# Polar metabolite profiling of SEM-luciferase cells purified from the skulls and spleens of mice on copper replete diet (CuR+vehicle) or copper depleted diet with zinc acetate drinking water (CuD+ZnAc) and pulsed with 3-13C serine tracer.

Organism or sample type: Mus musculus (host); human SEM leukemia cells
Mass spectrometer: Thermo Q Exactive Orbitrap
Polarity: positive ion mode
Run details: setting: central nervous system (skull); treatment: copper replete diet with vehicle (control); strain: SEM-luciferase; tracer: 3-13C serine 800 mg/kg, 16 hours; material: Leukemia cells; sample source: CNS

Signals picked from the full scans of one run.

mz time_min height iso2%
490.133 8.82 6.5e5 -
210.078 8.82 5.2e5 -
819.098 8.82 5.0e5 -
145.068 8.82 4.0e5 -
871.172 8.84 1.2e6 -
159.069 8.84 1.0e6 -
263.046 8.84 5.9e5 -
131.162 8.84 5.8e5 -
381.131 8.84 5.3e5 -
359.152 8.86 1.3e6 -
157.060 8.86 6.2e5 -
664.427 8.86 5.6e5 -
570.424 8.86 3.0e5 -
401.117 8.88 1.5e6 -
141.065 8.88 1.5e6 -
345.089 8.88 9.3e5 -
903.163 8.88 8.6e5 -
403.008 8.88 5.7e5 -
166.085 8.88 4.9e5 -
742.074 8.88 4.5e5 -
508.149 8.88 3.8e5 -
76.457 8.90 8.1e5 -
363.171 8.90 5.2e5 -
164.091 8.90 5.2e5 -
420.034 8.90 4.7e5 -
136.048 8.90 4.0e5 -
214.057 8.90 3.2e5 -
76.569 8.90 2.3e5 -
133.097 8.92 1.3e6 -
76.459 8.92 1.0e6 -
271.096 8.92 8.8e5 -
158.092 8.92 8.5e5 -
138.054 8.92 7.0e5 -
477.052 8.92 6.4e5 -
563.088 8.92 6.2e5 -
576.376 8.92 5.4e5 -
184.094 8.92 3.6e5 -
543.993 8.92 3.3e5 -
74.023 8.94 1.5e6 -
139.055 8.94 1.2e6 -
